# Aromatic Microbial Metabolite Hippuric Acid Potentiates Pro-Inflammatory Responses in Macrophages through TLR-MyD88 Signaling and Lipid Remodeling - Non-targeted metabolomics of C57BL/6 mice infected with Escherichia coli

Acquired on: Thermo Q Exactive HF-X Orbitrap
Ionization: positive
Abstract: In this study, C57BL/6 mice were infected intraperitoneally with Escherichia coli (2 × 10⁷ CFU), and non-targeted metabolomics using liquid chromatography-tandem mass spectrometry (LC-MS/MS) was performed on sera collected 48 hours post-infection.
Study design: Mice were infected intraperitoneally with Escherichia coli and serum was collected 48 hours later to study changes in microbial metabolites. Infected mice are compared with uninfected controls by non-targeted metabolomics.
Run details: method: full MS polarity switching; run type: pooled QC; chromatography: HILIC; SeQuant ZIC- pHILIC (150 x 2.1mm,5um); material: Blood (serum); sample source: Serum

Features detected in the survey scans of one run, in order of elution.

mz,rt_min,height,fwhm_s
163.1485,1.30,1.2e6,8
344.2590,1.30,1.2e6,7
135.1171,1.30,1.1e6,8
267.2112,1.30,1.1e6,7
261.1855,1.30,1.1e6,7
93.0702,1.30,1.1e6,9
145.1016,1.30,1.1e6,7
75.8068,1.30,1.1e6,7
336.2538,1.30,1.1e6,6
147.1172,1.30,1.0e6,7
147.0808,1.30,9.6e5,10
175.1486,1.30,9.5e5,7
137.1329,1.30,8.9e5,8
75.8075,1.30,8.8e5,6
207.1385,1.30,8.6e5,7
149.1329,1.30,8.4e5,9
173.1330,1.30,8.3e5,7
585.3757,1.30,8.1e5,9
201.1279,1.30,7.5e5,7
201.1643,1.30,7.4e5,6
436.3429,1.30,7.0e5,7
175.1122,1.30,7.0e5,7
599.5046,1.30,6.9e5,6
325.2168,1.30,6.5e5,8
213.1643,1.30,6.3e5,7
393.1914,1.30,6.0e5,4
410.3273,1.30,5.9e5,6
199.1486,1.30,5.7e5,6
187.1122,1.30,5.6e5,7
438.3586,1.30,5.6e5,7
445.3319,1.30,5.6e5,8
189.1643,1.30,5.4e5,19
421.3318,1.30,5.1e5,6
157.1016,1.30,5.0e5,6
253.2531,1.30,4.8e5,8
379.2119,1.30,4.7e5,10
364.2853,1.30,4.2e5,7
257.1905,1.30,4.2e5,4
115.0546,1.30,4.1e5,6
359.1858,1.30,4.1e5,7
183.1173,1.30,4.0e5,4
307.2637,1.30,4.0e5,10
393.3006,1.30,3.6e5,6
273.1854,1.30,3.5e5,8
243.2114,1.30,3.5e5,4
177.1643,1.30,3.2e5,7
79.0544,1.30,3.1e5,6
304.0299,1.30,2.9e5,6
128.0624,1.30,2.9e5,4
347.1857,1.30,2.8e5,4
480.3692,1.30,2.7e5,6
239.1647,1.31,3.3e6,8
299.2587,1.31,3.0e6,8
95.0858,1.31,2.7e6,34
416.2285,1.31,2.6e6,8
277.2168,1.31,2.3e6,7
271.2273,1.31,2.2e6,7
79.3840,1.31,1.8e6,3
272.2226,1.31,1.8e6,7
133.1015,1.31,1.7e6,8
281.2480,1.31,1.7e6,9
237.1854,1.31,1.7e6,6
193.1229,1.31,1.6e6,8
319.2274,1.31,1.5e6,8
316.2852,1.31,1.5e6,7
283.2062,1.31,1.5e6,7
295.2274,1.31,1.4e6,9
118.0654,1.31,1.4e6,27
117.0702,1.31,1.4e6,8
253.2167,1.31,1.3e6,7
219.1385,1.31,1.2e6,7
81.0701,1.31,1.2e6,9
354.2644,1.31,1.1e6,7
205.1228,1.31,1.1e6,22
275.1690,1.31,1.1e6,8
161.0965,1.31,1.1e6,20
288.2539,1.31,1.0e6,7
159.1173,1.31,9.3e5,9
315.2324,1.31,9.2e5,4
235.1697,1.31,8.5e5,9
321.2430,1.31,8.4e5,9
395.0600,1.31,8.3e5,7
191.1072,1.31,7.8e5,7
343.2253,1.31,7.8e5,7
318.2433,1.31,7.7e5,6
129.0702,1.31,7.6e5,7
235.2061,1.31,6.5e5,6
233.1542,1.31,5.9e5,8
345.2431,1.31,5.9e5,6
377.1965,1.31,5.8e5,6
298.2748,1.31,5.8e5,8
299.2012,1.31,5.7e5,10
314.2695,1.31,5.6e5,8
187.1487,1.31,5.5e5,7
283.2636,1.31,5.0e5,10
265.1956,1.31,4.7e5,6
323.2586,1.31,4.6e5,6
664.3816,1.31,4.6e5,6
379.1758,1.31,4.4e5,6
275.2011,1.31,4.3e5,6
217.1593,1.31,4.3e5,4
363.1808,1.31,3.8e5,4
203.1800,1.31,3.8e5,9
261.2218,1.31,3.5e5,8
185.1329,1.31,3.5e5,4
177.0915,1.31,3.5e5,9
181.1591,1.31,3.3e5,7
225.2217,1.31,3.2e5,4
498.2894,1.31,3.1e5,11
347.2584,1.31,2.9e5,4
297.2431,1.33,1.9e6,8
249.1854,1.33,1.4e6,21
263.2011,1.33,1.3e6,8
265.1803,1.33,1.1e6,22
267.1959,1.33,9.6e5,18
315.1960,1.33,7.2e5,9
269.2116,1.33,6.2e5,20
296.2227,1.33,6.1e5,4
382.2959,1.33,5.5e5,4
255.2323,1.33,5.4e5,7
317.2116,1.33,5.4e5,12
363.2536,1.33,3.4e5,6
253.1440,1.35,2.2e6,19
268.1548,1.35,1.2e6,8
712.4545,1.35,9.5e5,6
362.9874,1.35,8.9e5,7
242.1755,1.35,8.4e5,6
422.3401,1.35,7.9e5,4
281.1753,1.35,7.0e5,28
292.4435,1.35,5.8e5,4
207.1748,1.35,5.4e5,29
285.2066,1.35,4.5e5,4
225.1853,1.35,4.5e5,27
315.2536,1.35,4.2e5,12
313.2378,1.35,4.1e5,11
254.1756,1.35,3.5e5,4
313.2742,1.35,3.4e5,11
628.1960,1.37,6.5e6,6
79.3849,1.37,5.7e6,6
498.8047,1.37,4.7e6,7
585.3181,1.37,4.6e6,7
730.4649,1.37,4.2e6,6
79.4956,1.37,4.0e6,7
702.2149,1.37,4.0e6,6
332.8721,1.37,3.5e6,6
389.2544,1.37,3.3e6,7
663.4550,1.37,3.0e6,7
363.1920,1.37,2.8e6,7
178.6154,1.37,2.8e6,7
79.4963,1.37,2.6e6,7
259.1698,1.37,2.6e6,18
351.2439,1.37,2.5e6,7
178.6180,1.37,2.4e6,7
654.3331,1.37,2.3e6,7
637.3065,1.37,1.9e6,6
583.3782,1.37,1.6e6,6
680.4813,1.37,1.6e6,7
141.0662,1.37,1.5e6,6
538.1456,1.37,1.3e6,6
427.2652,1.37,1.3e6,7
178.8662,1.37,1.3e6,7
455.1819,1.37,1.1e6,7
52.5760,1.37,1.0e6,6
178.8687,1.37,9.8e5,7
429.3735,1.37,9.1e5,8
612.1645,1.37,8.4e5,4
746.4606,1.37,7.7e5,4
490.4029,1.37,7.6e5,6
52.5764,1.37,7.2e5,4
79.6070,1.37,6.9e5,4
309.5370,1.37,6.6e5,4
363.2384,1.37,6.3e5,4
732.4447,1.37,5.8e5,4
320.7009,1.37,5.5e5,7
334.4793,1.37,5.0e5,7
332.2800,1.37,4.6e5,12
431.3162,1.37,4.1e5,19
357.2152,1.39,5.8e6,7
107.0495,1.39,5.6e6,19
294.8617,1.39,5.4e6,7
480.1581,1.39,4.5e6,7
445.1208,1.39,4.2e6,7
463.1314,1.39,3.6e6,7
425.7756,1.39,3.0e6,6
599.3913,1.39,3.0e6,7
502.3172,1.39,2.6e6,7
429.0894,1.39,2.4e6,7
356.0695,1.39,2.2e6,8
485.2906,1.39,2.0e6,8
357.0674,1.39,1.8e6,7
391.2849,1.39,1.6e6,18
272.1861,1.39,1.5e6,8
372.2207,1.39,1.4e6,8
440.4106,1.39,1.1e6,6
292.1928,1.39,1.1e6,8
282.0511,1.39,1.0e6,8
219.1748,1.39,9.7e5,19
505.0876,1.39,9.3e5,7
250.0387,1.39,9.1e5,18
362.2982,1.39,9.0e5,7
447.1002,1.39,8.6e5,7
468.4420,1.39,8.3e5,6
445.6369,1.39,7.8e5,4
463.8019,1.39,7.6e5,4
526.8641,1.39,7.3e5,6
324.0751,1.39,7.0e5,16
226.0430,1.39,7.0e5,15
266.1869,1.39,6.3e5,7
308.0261,1.39,6.2e5,19
708.4080,1.39,6.0e5,4
379.2284,1.39,5.9e5,6
521.1191,1.39,5.8e5,4
191.0715,1.39,5.4e5,8
249.0590,1.39,5.3e5,10
640.3943,1.39,5.0e5,6
293.2117,1.39,4.3e5,15
227.0402,1.39,3.8e5,10
322.0783,1.41,6.6e6,15
224.0638,1.41,6.5e6,16
190.0719,1.41,5.5e6,8
384.7727,1.41,5.4e6,8
237.1490,1.41,4.7e6,17
225.0434,1.41,4.7e6,17
451.3190,1.41,4.4e6,18
298.0825,1.41,4.3e6,9
281.0516,1.41,4.2e6,10
256.8510,1.41,3.8e6,8
255.1596,1.41,3.6e6,17
248.0594,1.41,3.3e6,11
149.0453,1.41,3.2e6,9
406.1391,1.41,2.8e6,9
338.3422,1.41,2.6e6,21
430.2443,1.41,2.4e6,8
431.0687,1.41,1.7e6,8
322.2124,1.41,1.6e6,9
323.0773,1.41,1.1e6,18
167.0558,1.41,9.8e5,9
496.2739,1.41,9.8e5,27
263.6849,1.41,9.0e5,8
415.0374,1.41,7.8e5,17
373.0812,1.41,7.8e5,12
199.0371,1.41,7.3e5,18
399.2512,1.41,7.0e5,21
558.1354,1.41,6.7e5,6
207.0322,1.41,6.7e5,12
632.1547,1.41,6.7e5,6
251.0473,1.41,6.5e5,26
251.1283,1.41,6.1e5,28
330.1705,1.41,5.2e5,22
341.3531,1.41,5.2e5,9
382.0451,1.41,4.1e5,9
215.1647,1.41,4.0e5,18
55.7652,1.41,3.7e5,7
263.9358,1.41,3.5e5,6
332.1201,1.43,6.9e6,11
393.2866,1.43,4.3e6,17
310.2381,1.43,2.4e6,8
181.0864,1.43,2.0e6,16
464.2838,1.43,2.0e6,18
264.0907,1.43,1.4e6,17
267.1724,1.43,1.1e6,18
333.1189,1.43,1.0e6,7
315.0935,1.43,9.6e5,16
315.2046,1.43,9.1e5,20
334.1169,1.43,7.8e5,10
309.2065,1.43,7.8e5,21
517.3315,1.43,7.8e5,12
151.1485,1.43,6.7e5,23
484.1167,1.43,6.3e5,9
177.0874,1.43,5.8e5,13
359.0467,1.43,5.3e5,12
269.2480,1.43,4.8e5,9
482.2941,1.43,4.6e5,9
420.3114,1.43,4.6e5,7
226.0606,1.43,4.0e5,7
335.2221,1.43,3.4e5,9
381.2027,1.44,7.0e6,17
376.2601,1.44,6.0e6,17
263.2375,1.44,3.3e6,13
372.3114,1.44,3.2e6,8
357.0498,1.44,3.0e6,17
355.2849,1.44,2.2e6,16
337.2742,1.44,1.3e6,27
284.2953,1.44,9.6e5,21
374.3270,1.44,8.9e5,6
357.3005,1.44,8.3e5,18
453.2602,1.44,8.1e5,18
265.2531,1.44,7.9e5,15
460.2547,1.44,7.2e5,23
437.2655,1.44,6.7e5,17
339.2899,1.44,6.4e5,27
291.1960,1.44,5.9e5,13
285.2906,1.44,4.8e5,16
500.3052,1.44,4.6e5,8
50.4760,1.44,4.3e5,4
317.2479,1.44,4.3e5,9
390.3218,1.44,3.8e5,6
92.0578,1.44,3.1e5,20
415.2122,1.46,2.0e6,18
245.2269,1.46,8.6e5,19
163.1121,1.46,8.0e5,28
358.0488,1.46,7.6e5,16
84.2842,1.46,7.2e5,17
359.0291,1.46,6.9e5,17
410.0975,1.46,6.7e5,10
221.1177,1.46,6.5e5,21
300.2902,1.46,5.9e5,18
235.1334,1.46,5.5e5,19
84.2850,1.46,5.4e5,10
334.0993,1.46,4.8e5,12
283.1909,1.46,4.4e5,19
327.2534,1.46,3.9e5,10
485.2502,1.46,3.9e5,12
171.1384,1.46,3.5e5,6
419.7755,1.48,1.5e6,19
265.1965,1.48,1.0e6,22
280.1863,1.48,9.0e5,20
202.1442,1.48,8.0e5,11
404.2075,1.48,7.5e5,19
213.1490,1.48,7.4e5,20
393.2517,1.48,6.4e5,22
387.1937,1.48,6.3e5,15
223.1334,1.48,6.2e5,23
253.1803,1.48,6.1e5,25
236.1134,1.48,5.9e5,21
360.2021,1.48,5.8e5,9
281.1389,1.48,5.7e5,17
200.1286,1.48,5.6e5,4
227.2011,1.48,4.8e5,15
267.1232,1.48,4.1e5,13
207.1021,1.48,3.8e5,10
239.2011,1.48,3.3e5,7
123.1171,1.50,1.7e6,30
531.3109,1.50,9.9e5,25
363.2170,1.50,9.7e5,11
99.0807,1.50,8.2e5,20
486.3629,1.50,6.7e5,21
295.1910,1.50,5.9e5,17
311.1858,1.50,5.5e5,19
193.1341,1.50,4.2e5,25
399.3264,1.50,3.4e5,13
374.3634,1.52,1.7e6,20
387.1809,1.52,1.2e6,20
191.1647,1.52,1.2e6,18
195.1385,1.52,1.2e6,22
165.0914,1.52,9.8e5,36
324.0575,1.52,8.5e5,12
169.1227,1.52,8.4e5,20
193.1390,1.52,7.8e5,13
121.0651,1.52,7.1e5,27
209.1541,1.52,7.1e5,30
179.1435,1.52,6.0e5,29
621.3046,1.52,5.5e5,8
244.1549,1.52,5.4e5,18
251.1647,1.52,5.0e5,26
211.1698,1.52,4.0e5,21
341.1964,1.52,3.9e5,15
111.0808,1.54,2.2e6,21
107.0858,1.54,1.8e6,19
283.0309,1.54,1.7e6,15
153.0914,1.54,1.3e6,25
226.1807,1.54,1.1e6,9
139.1121,1.54,1.0e6,26
260.1862,1.54,9.8e5,21
171.1020,1.54,8.6e5,25
163.0757,1.54,8.5e5,29
225.1490,1.54,8.2e5,23
135.0808,1.54,8.2e5,27
239.1283,1.54,7.2e5,27
149.0965,1.54,6.5e5,38
188.1286,1.54,6.3e5,21
336.0786,1.54,6.3e5,13
301.0416,1.54,5.9e5,8
285.0102,1.54,5.8e5,21
95.0494,1.54,5.2e5,30
603.2936,1.54,5.0e5,18
306.1917,1.54,4.5e5,19
233.1542,1.54,4.1e5,13
288.2538,1.54,4.1e5,9
113.0964,1.54,3.6e5,16
228.1964,1.56,1.6e6,19
151.1121,1.56,1.1e6,23
244.1912,1.56,1.0e6,9
209.1177,1.56,9.4e5,21
417.3370,1.56,7.2e5,21
246.1705,1.56,7.1e5,19
260.1498,1.56,6.1e5,20
195.1021,1.56,5.8e5,21
183.1385,1.56,5.3e5,17
277.1804,1.56,5.1e5,18
165.1279,1.56,4.7e5,30
325.2014,1.56,4.2e5,12
271.1545,1.56,3.9e5,17
185.1541,1.56,3.4e5,7
109.1015,1.57,3.3e6,23
121.1015,1.57,2.0e6,25
211.1334,1.57,1.2e6,21
113.0600,1.57,1.0e6,21
197.1177,1.57,8.2e5,29
399.1769,1.57,7.1e5,18
